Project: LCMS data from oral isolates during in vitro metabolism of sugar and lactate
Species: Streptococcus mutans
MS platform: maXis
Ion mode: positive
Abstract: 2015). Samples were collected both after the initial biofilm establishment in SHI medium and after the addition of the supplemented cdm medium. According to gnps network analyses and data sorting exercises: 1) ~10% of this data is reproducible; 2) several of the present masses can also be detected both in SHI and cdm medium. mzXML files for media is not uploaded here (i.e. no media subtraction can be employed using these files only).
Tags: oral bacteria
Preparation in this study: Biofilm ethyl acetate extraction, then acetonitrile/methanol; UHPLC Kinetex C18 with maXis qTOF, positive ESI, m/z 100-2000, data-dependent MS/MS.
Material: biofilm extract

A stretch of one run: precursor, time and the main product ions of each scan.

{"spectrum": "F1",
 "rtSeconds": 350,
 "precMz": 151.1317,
 "mz": [88.012,94.067,103.051,107.071,110.973,120.081,134.096,135.103,136.106,151.131],
 "i": [51,51,54,54,60,151,349,999,238,329]}

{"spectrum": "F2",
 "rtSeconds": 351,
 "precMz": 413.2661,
 "mz": [166.987,241.061,248.067,249.072,252.049,391.078,391.152,392.076,400.080,401.082],
 "i": [272,84,217,208,90,999,82,317,335,137]}

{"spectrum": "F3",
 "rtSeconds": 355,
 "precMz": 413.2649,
 "mz": [166.987,167.989,249.071,257.073,267.076,278.076,391.077,392.078,400.078,401.084],
 "i": [407,166,168,155,153,230,999,503,475,215]}

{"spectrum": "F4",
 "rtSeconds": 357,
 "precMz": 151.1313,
 "mz": [94.081,103.053,120.080,123.011,132.001,134.097,135.104,136.108,151.131],
 "i": [54,73,95,44,68,240,999,144,235]}

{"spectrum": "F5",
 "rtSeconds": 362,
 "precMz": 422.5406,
 "mz": [130.999,148.005,228.916,239.037,330.045,353.159,377.011,386.015,400.201,403.186],
 "i": [474,380,368,441,396,441,999,580,391,357]}

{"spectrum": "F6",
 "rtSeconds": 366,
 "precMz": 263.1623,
 "mz": [160.051,193.079,195.052,203.145,206.026,214.003,227.116,261.112,261.133,263.159],
 "i": [112,126,147,122,118,124,138,229,169,999]}

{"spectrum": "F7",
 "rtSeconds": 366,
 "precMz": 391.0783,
 "mz": [149.025,166.984,205.019,248.066,256.081,308.000,326.975,349.009,360.014,391.076],
 "i": [206,248,172,199,234,225,167,206,213,999]}

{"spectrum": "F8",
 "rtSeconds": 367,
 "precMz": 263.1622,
 "mz": [131.004,137.955,157.981,177.049,193.139,199.149,218.095,230.104,261.125,263.161],
 "i": [138,140,128,124,152,144,142,134,124,999]}

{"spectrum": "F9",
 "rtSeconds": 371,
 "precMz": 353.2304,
 "mz": [167.106,183.115,200.995,219.960,223.061,252.960,295.153,315.179,351.206,353.229],
 "i": [122,98,125,120,101,109,109,98,125,999]}

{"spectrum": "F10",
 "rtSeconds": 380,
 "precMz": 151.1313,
 "mz": [108.080,110.980,120.080,133.087,134.096,135.104,136.107,137.105,148.111,151.129],
 "i": [45,47,202,52,418,999,104,93,54,547]}

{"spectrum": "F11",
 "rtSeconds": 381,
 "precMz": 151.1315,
 "mz": [106.067,110.051,120.080,134.097,135.104,136.107,151.132],
 "i": [48,55,121,447,999,144,356]}

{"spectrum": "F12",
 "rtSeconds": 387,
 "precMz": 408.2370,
 "mz": [233.114,246.039,248.059,256.878,333.205,370.221,372.956,391.075,406.288,408.236],
 "i": [81,78,87,82,76,85,81,123,75,999]}

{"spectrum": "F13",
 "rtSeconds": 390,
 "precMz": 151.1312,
 "mz": [91.052,120.080,122.101,131.992,134.095,135.104,136.107,148.111,148.136,151.131],
 "i": [50,86,41,43,347,999,172,48,43,261]}

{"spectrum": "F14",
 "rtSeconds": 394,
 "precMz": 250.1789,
 "mz": [127.046,128.984,149.012,157.099,180.097,210.937,235.091,241.128,246.138,250.177],
 "i": [112,116,148,110,123,102,121,121,118,999]}

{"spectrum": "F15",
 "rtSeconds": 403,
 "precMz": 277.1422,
 "mz": [116.986,143.090,164.991,179.977,188.098,230.947,247.001,260.990,262.142,277.140],
 "i": [107,161,141,105,109,107,111,107,107,999]}

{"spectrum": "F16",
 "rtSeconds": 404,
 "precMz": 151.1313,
 "mz": [120.079,134.096,135.104,136.106,151.132],
 "i": [121,260,999,87,216]}

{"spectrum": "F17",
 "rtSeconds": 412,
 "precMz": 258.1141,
 "mz": [136.073,137.081,150.089,152.067,169.072,178.120,179.127,194.118,211.120,258.111],
 "i": [129,341,456,203,170,128,239,206,308,999]}

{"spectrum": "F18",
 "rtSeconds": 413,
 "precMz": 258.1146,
 "mz": [130.999,137.081,150.089,169.072,178.120,179.127,194.118,211.119,212.127,258.111],
 "i": [184,710,422,204,184,245,282,179,184,999]}

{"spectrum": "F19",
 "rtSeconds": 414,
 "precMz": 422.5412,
 "mz": [112.991,131.000,222.993,229.977,237.992,277.015,278.001,301.975,391.006,420.276],
 "i": [629,999,749,639,649,659,699,669,619,709]}

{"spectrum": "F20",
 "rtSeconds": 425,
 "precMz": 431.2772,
 "mz": [149.033,189.103,207.041,258.172,304.037,317.101,367.179,384.111,429.277,431.275],
 "i": [83,87,98,96,98,79,83,84,90,999]}

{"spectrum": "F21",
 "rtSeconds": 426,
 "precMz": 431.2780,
 "mz": [110.978,193.984,195.055,231.994,297.006,410.131,411.115,411.142,419.145,431.277],
 "i": [64,73,83,68,80,156,75,66,76,999]}

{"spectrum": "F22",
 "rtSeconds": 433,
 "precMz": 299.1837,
 "mz": [101.985,111.114,150.136,241.168,247.253,253.100,257.246,267.018,297.277,299.183],
 "i": [98,90,79,82,79,84,162,104,94,999]}

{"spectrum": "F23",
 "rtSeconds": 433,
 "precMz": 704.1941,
 "mz": [306.962,440.311,503.218,540.543,579.093,592.038,632.178,633.162,644.008,685.470],
 "i": [161,154,154,149,149,158,224,240,999,147]}

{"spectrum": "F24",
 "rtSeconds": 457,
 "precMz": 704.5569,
 "mz": [133.979,159.068,237.995,298.953,504.205,601.269,604.440,644.009,645.016,704.552],
 "i": [134,176,143,141,136,138,143,999,241,145]}

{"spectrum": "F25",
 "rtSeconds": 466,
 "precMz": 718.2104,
 "mz": [528.156,572.149,573.149,614.158,615.163,616.164,632.175,633.182,647.139,674.143],
 "i": [101,509,294,999,522,228,115,117,102,129]}

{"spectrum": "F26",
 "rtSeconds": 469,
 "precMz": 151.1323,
 "mz": [120.081,134.096,135.104,136.107,148.112,151.130],
 "i": [79,351,999,131,54,311]}

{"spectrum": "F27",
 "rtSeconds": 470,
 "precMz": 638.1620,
 "mz": [519.509,521.144,545.301,616.174,617.172,628.134,634.648,635.151,635.653,636.152],
 "i": [153,189,139,511,488,201,167,999,700,612]}

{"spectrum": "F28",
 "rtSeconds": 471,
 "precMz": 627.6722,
 "mz": [232.025,521.141,551.186,557.161,559.158,614.168,614.215,616.175,617.173,624.030],
 "i": [181,254,235,242,169,315,215,999,462,222]}

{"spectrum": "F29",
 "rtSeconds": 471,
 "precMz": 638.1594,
 "mz": [288.088,557.166,593.332,616.179,617.178,619.194,635.145,635.648,636.162,636.655],
 "i": [160,175,168,768,839,151,999,720,229,192]}

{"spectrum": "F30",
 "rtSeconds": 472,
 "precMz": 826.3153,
 "mz": [330.946,483.438,554.551,591.946,614.180,616.177,617.176,618.195,645.021,781.151],
 "i": [126,119,114,116,193,999,636,143,123,116]}

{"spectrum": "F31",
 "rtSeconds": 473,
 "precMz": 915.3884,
 "mz": [536.276,546.166,571.185,614.174,615.179,616.174,617.174,618.180,662.627,865.633],
 "i": [72,73,68,156,95,999,623,177,82,73]}

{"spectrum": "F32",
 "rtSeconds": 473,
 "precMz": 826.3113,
 "mz": [161.090,496.544,545.273,555.123,580.157,615.178,616.174,617.179,617.427,618.175],
 "i": [113,103,127,111,130,101,999,680,105,165]}

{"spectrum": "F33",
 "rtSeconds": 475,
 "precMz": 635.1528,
 "mz": [295.988,498.168,557.157,590.151,615.190,616.180,617.176,618.181,621.801,635.147],
 "i": [140,134,218,136,138,999,571,371,165,853]}

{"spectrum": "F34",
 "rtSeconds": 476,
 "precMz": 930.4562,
 "mz": [348.994,558.170,614.162,615.195,616.172,617.181,618.187,662.633,685.006,859.612],
 "i": [104,94,181,116,999,521,157,122,94,88]}

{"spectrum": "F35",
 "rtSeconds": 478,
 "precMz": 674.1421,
 "mz": [556.197,557.164,558.165,614.182,615.196,616.173,616.258,617.176,618.176,633.177],
 "i": [72,241,83,71,63,999,66,447,107,84]}

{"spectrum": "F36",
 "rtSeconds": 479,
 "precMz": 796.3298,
 "mz": [557.155,558.162,599.165,614.177,616.102,616.172,616.252,617.178,618.179,619.185],
 "i": [66,48,47,55,47,999,72,292,160,46]}

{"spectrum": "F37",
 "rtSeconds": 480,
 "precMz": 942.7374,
 "mz": [559.167,616.173,617.175,618.176,673.135,743.073,762.884,802.873,837.623,934.857],
 "i": [126,999,472,152,205,130,126,103,109,111]}

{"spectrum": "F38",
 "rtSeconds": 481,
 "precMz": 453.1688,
 "mz": [159.081,174.133,223.957,256.005,257.999,300.034,342.316,413.035,435.327,453.163],
 "i": [158,153,173,181,168,251,173,163,160,999]}

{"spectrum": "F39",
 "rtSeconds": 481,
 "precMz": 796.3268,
 "mz": [557.149,614.171,615.187,616.177,617.178,618.177,619.182,621.195,635.382,639.150],
 "i": [75,107,94,999,572,185,77,69,70,62]}

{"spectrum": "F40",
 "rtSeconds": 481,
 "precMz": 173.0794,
 "mz": [118.070,132.005,132.083,138.022,147.989,151.044,157.009,160.091,163.150,173.075],
 "i": [799,488,503,451,444,429,466,474,429,999]}

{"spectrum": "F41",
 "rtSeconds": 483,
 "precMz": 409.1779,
 "mz": [194.006,212.015,214.015,222.013,236.053,238.051,254.062,381.204,400.082,409.176],
 "i": [164,464,362,202,269,157,662,251,145,999]}

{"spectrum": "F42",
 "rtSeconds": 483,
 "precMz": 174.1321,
 "mz": [101.058,103.081,118.069,122.020,125.989,128.980,130.965,132.004,150.010,174.131],
 "i": [71,78,132,78,89,61,62,71,82,999]}

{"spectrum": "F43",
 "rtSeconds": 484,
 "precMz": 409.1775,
 "mz": [151.962,179.962,194.002,212.018,222.010,236.051,254.065,256.065,381.207,409.174],
 "i": [182,250,172,458,284,265,940,289,185,999]}

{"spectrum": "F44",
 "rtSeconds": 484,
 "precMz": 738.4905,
 "mz": [246.995,324.296,379.996,437.190,438.195,439.192,441.289,525.163,644.007,700.126],
 "i": [154,141,152,999,497,278,137,141,456,178]}

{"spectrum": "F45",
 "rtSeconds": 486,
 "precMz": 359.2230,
 "mz": [124.999,128.894,203.023,255.032,309.958,314.046,328.067,346.082,347.079,359.225],
 "i": [118,117,94,129,98,112,127,110,129,999]}

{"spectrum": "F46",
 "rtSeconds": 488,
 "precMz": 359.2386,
 "mz": [231.979,233.157,245.911,261.077,308.981,315.063,325.738,332.987,336.063,357.195],
 "i": [887,777,749,971,916,749,999,763,735,804]}

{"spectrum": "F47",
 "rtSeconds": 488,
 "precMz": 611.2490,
 "mz": [331.891,393.885,450.199,457.038,476.182,555.165,556.170,557.163,557.258,611.248],
 "i": [93,114,120,108,147,999,551,485,93,193]}

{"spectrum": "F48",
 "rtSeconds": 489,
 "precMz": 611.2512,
 "mz": [146.060,343.027,476.183,496.153,498.145,555.164,556.171,557.165,591.026,611.253],
 "i": [186,178,206,214,245,999,510,808,176,474]}

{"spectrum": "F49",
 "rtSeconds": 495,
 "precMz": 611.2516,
 "mz": [172.115,322.142,386.181,429.219,475.446,507.939,555.168,557.161,598.155,611.251],
 "i": [182,158,479,185,173,158,999,690,175,255]}

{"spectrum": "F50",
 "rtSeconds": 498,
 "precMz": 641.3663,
 "mz": [270.947,329.983,397.197,447.936,465.336,530.017,545.185,623.032,639.161,641.365],
 "i": [141,141,139,149,215,137,145,129,131,999]}

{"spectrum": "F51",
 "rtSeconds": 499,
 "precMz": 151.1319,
 "mz": [120.081,134.097,135.104,136.108,151.130],
 "i": [146,307,999,199,294]}

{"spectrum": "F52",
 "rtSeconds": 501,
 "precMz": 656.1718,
 "mz": [555.164,557.160,558.168,614.181,615.179,616.174,617.180,656.168],
 "i": [64,495,120,125,62,999,520,44]}

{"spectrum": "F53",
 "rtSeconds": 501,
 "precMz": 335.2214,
 "mz": [141.907,204.993,242.059,249.148,279.196,295.191,308.981,316.959,321.111,335.220],
 "i": [500,455,478,382,382,485,485,367,397,999]}

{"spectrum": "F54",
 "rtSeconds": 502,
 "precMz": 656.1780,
 "mz": [337.103,338.108,339.109,556.159,557.160,558.161,614.173,616.174,617.179,618.180],
 "i": [247,319,226,51,325,102,57,999,350,59]}

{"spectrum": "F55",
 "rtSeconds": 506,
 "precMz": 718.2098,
 "mz": [573.159,600.164,630.170,631.173,632.170,633.173,658.188,659.186,674.179,718.205],
 "i": [281,230,262,410,804,197,999,744,160,401]}

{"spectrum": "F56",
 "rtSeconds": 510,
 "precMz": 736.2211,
 "mz": [600.188,632.166,633.166,644.010,658.183,659.191,660.182,718.205,719.206,736.216],
 "i": [177,427,144,529,999,411,147,774,340,149]}

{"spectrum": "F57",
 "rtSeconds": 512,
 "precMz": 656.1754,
 "mz": [316.955,484.958,557.163,558.164,614.164,616.175,617.176,618.184,622.032,650.841],
 "i": [58,58,380,114,205,999,580,135,63,58]}

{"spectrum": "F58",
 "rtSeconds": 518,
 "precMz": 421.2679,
 "mz": [201.164,216.974,225.129,248.069,333.212,335.152,350.229,375.069,391.073,421.266],
 "i": [91,102,146,101,98,105,261,114,99,999]}

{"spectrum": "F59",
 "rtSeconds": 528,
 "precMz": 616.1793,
 "mz": [498.153,499.153,500.138,555.168,557.161,557.253,558.164,559.167,614.185,616.175],
 "i": [77,37,35,54,687,39,329,74,82,999]}

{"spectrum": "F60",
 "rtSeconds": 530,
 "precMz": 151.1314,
 "mz": [120.082,134.097,135.104,136.108,151.131],
 "i": [101,346,999,62,296]}

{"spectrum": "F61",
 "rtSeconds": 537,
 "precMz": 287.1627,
 "mz": [110.980,147.957,202.967,233.093,243.976,249.176,251.100,267.099,285.281,287.161],
 "i": [154,174,126,212,143,121,126,121,152,999]}

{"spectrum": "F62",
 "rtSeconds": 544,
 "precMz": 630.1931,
 "mz": [548.130,557.161,558.162,559.184,571.178,572.183,582.244,628.198,628.429,630.192],
 "i": [50,259,180,57,202,165,50,77,48,999]}

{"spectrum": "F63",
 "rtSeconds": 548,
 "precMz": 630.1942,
 "mz": [498.150,499.148,555.169,557.162,558.163,571.179,572.181,573.188,628.196,630.191],
 "i": [91,64,70,403,251,410,275,61,108,999]}

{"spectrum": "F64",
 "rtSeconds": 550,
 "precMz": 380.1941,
 "mz": [161.055,186.061,196.102,207.984,228.115,282.120,287.129,332.236,341.217,380.192],
 "i": [151,149,167,153,147,346,159,141,189,999]}

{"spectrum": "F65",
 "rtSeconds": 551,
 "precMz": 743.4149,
 "mz": [120.967,400.205,403.281,516.872,547.266,597.079,656.927,657.101,715.430,743.409],
 "i": [126,116,116,114,114,126,128,122,173,999]}

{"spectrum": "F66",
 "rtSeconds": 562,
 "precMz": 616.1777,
 "mz": [341.212,406.714,498.147,543.147,555.184,557.160,558.168,559.172,614.176,616.175],
 "i": [78,63,122,65,102,541,334,113,106,999]}

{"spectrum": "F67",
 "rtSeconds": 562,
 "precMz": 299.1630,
 "mz": [159.083,181.159,250.939,251.917,257.243,258.140,258.276,264.999,266.147,299.160],
 "i": [68,128,73,80,82,77,131,90,72,999]}

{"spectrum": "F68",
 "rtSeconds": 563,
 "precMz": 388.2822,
 "mz": [106.007,154.078,164.054,165.980,248.072,257.063,322.979,364.434,380.275,388.281],
 "i": [83,81,82,115,85,85,98,113,89,999]}

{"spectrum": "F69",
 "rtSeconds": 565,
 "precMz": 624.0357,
 "mz": [393.965,475.994,477.991,540.006,558.014,622.028],
 "i": [42,40,69,113,43,999]}

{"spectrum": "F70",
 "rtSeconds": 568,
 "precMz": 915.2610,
 "mz": [135.000,247.018,294.241,295.243,341.113,616.165,617.175,643.561,644.010,876.399],
 "i": [49,48,999,106,49,74,54,64,277,48]}

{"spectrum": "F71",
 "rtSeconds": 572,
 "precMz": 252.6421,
 "mz": [98.064,118.920,128.984,136.930,138.945,145.976,154.943,189.131,199.087,211.973],
 "i": [136,143,122,999,168,128,263,139,128,159]}

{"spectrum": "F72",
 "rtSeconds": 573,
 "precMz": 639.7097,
 "mz": [131.063,155.101,166.097,221.139,365.143,434.241,496.287,596.341,610.332,637.702],
 "i": [457,450,492,457,999,471,584,450,457,549]}

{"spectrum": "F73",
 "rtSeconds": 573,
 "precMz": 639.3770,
 "mz": [221.140,333.213,365.133,437.452,589.228,595.352,598.000,602.036,610.007,639.374],
 "i": [237,322,771,228,225,273,234,313,234,999]}

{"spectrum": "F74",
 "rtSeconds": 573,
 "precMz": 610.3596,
 "mz": [133.087,257.808,308.722,316.191,335.254,365.140,532.339,585.639,586.622,610.353],
 "i": [205,174,171,166,166,195,174,174,174,999]}

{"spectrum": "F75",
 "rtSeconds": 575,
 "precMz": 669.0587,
 "mz": [258.079,301.841,365.137,366.133,625.031,625.683,630.190,639.365,644.001,669.060],
 "i": [215,188,999,226,326,215,632,378,224,320]}

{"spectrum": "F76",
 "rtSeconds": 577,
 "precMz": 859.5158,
 "mz": [199.109,221.136,372.211,411.108,556.634,664.525,691.559,810.969,824.131,859.510],
 "i": [113,127,134,115,113,150,123,113,136,999]}

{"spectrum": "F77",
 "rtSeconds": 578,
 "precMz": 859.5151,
 "mz": [117.094,133.087,216.969,264.151,270.977,605.704,623.018,757.447,765.234,859.516],
 "i": [149,161,158,207,163,149,146,154,178,999]}

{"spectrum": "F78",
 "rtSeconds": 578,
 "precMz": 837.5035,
 "mz": [184.074,185.077,211.116,287.183,338.271,365.131,581.001,793.969,824.972,837.502],
 "i": [122,109,111,123,107,128,122,130,107,999]}

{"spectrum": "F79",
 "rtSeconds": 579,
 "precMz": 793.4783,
 "mz": [127.151,133.084,171.062,177.115,291.223,495.481,747.419,749.503,791.508,793.472],
 "i": [70,72,110,106,94,72,95,78,89,999]}

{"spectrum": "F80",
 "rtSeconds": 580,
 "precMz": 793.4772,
 "mz": [201.024,221.136,616.169,640.042,642.027,749.977,750.448,750.974,756.892,793.475],
 "i": [75,88,87,90,71,96,81,88,102,999]}

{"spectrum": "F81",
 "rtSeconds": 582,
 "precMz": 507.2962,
 "mz": [104.105,226.118,228.131,259.164,367.280,445.224,471.264,504.612,505.284,507.296],
 "i": [79,76,109,75,79,70,85,78,100,999]}

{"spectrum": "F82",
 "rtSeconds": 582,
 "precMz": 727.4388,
 "mz": [133.085,165.091,177.110,311.709,388.285,589.568,664.432,724.948,725.448,727.433],
 "i": [58,62,59,59,108,66,67,74,93,999]}

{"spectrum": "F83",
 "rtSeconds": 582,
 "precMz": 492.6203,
 "mz": [121.066,210.120,258.143,263.133,342.195,441.235,464.780,474.271,490.245,490.947],
 "i": [983,585,544,528,528,560,520,577,528,999]}

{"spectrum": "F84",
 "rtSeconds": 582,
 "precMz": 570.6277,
 "mz": [155.102,188.100,235.787,243.157,353.197,355.220,523.318,536.660,551.659,570.621],
 "i": [500,367,335,335,429,330,349,518,438,999]}

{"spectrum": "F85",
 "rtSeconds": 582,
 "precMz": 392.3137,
 "mz": [162.929,235.054,283.050,300.918,319.380,347.999,373.141,381.254,390.310,392.315],
 "i": [237,218,261,234,215,209,224,206,280,999]}

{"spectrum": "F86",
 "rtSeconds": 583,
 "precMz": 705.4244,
 "mz": [133.085,365.137,366.138,514.997,585.274,644.008,661.896,702.414,703.701,705.419],
 "i": [69,999,85,56,49,163,70,63,49,926]}

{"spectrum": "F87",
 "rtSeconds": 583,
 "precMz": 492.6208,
 "mz": [248.135,270.977,359.207,393.229,397.206,419.231,463.273,474.267,474.866,490.950],
 "i": [874,999,837,774,849,974,824,824,812,974]}

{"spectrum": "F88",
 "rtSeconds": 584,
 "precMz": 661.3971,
 "mz": [124.079,221.138,341.211,362.915,363.916,365.138,380.921,659.336,659.883,661.394],
 "i": [80,86,59,336,66,108,85,65,64,999]}

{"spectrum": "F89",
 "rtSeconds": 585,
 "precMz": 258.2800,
 "mz": [145.114,187.920,196.122,207.007,208.942,220.994,239.154,240.271,256.299,258.278],
 "i": [102,96,102,102,120,103,100,114,392,999]}

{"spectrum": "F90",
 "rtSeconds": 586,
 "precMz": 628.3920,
 "mz": [254.153,322.973,323.977,324.971,325.973,327.233,327.278,435.950,595.351,628.384],
 "i": [153,709,396,999,418,245,129,124,130,140]}

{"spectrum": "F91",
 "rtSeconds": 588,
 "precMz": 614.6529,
 "mz": [247.142,281.161,294.941,314.134,327.229,518.616,520.907,555.169,557.160,580.780],
 "i": [215,218,228,215,355,211,232,228,999,280]}

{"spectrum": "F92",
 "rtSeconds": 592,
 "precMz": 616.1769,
 "mz": [362.920,449.724,485.488,498.142,555.174,557.162,558.164,614.187,614.366,616.178],
 "i": [75,75,78,100,113,653,184,77,89,999]}

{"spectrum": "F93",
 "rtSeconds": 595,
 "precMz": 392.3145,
 "mz": [98.978,164.942,218.028,227.077,245.063,253.056,291.085,339.417,390.296,392.312],
 "i": [140,153,133,146,150,133,155,140,215,999]}

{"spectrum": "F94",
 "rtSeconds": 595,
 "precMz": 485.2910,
 "mz": [261.998,272.913,339.270,356.943,424.057,466.068,467.229,483.237,483.273,485.289],
 "i": [159,161,144,146,146,142,136,165,140,999]}

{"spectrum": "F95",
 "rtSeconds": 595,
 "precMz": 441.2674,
 "mz": [146.080,233.069,268.969,271.154,337.210,358.950,398.106,410.124,429.335,441.265],
 "i": [127,131,134,148,144,117,131,117,123,999]}

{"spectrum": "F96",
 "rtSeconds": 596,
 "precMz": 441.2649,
 "mz": [158.958,249.107,275.111,351.658,356.887,392.267,414.505,419.798,429.818,441.260],
 "i": [114,124,110,115,110,139,110,119,133,999]}

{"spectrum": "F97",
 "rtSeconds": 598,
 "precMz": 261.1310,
 "mz": [105.067,161.095,167.022,186.977,200.981,204.148,222.043,240.159,259.094,261.131],
 "i": [118,122,98,125,125,102,111,100,100,999]}

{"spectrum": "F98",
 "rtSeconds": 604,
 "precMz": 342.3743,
 "mz": [156.178,157.181,163.071,187.073,213.113,302.079,316.137,322.728,327.227,342.372],
 "i": [103,96,98,114,98,93,100,119,96,999]}

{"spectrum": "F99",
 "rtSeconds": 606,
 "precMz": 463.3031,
 "mz": [158.995,216.099,218.078,294.965,327.216,373.275,387.019,419.096,421.397,463.303],
 "i": [61,68,63,70,62,68,62,64,63,999]}

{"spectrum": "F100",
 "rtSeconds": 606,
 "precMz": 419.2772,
 "mz": [136.930,144.075,220.926,242.053,259.113,313.172,313.207,353.205,399.243,419.275],
 "i": [79,99,81,112,87,81,107,89,92,999]}
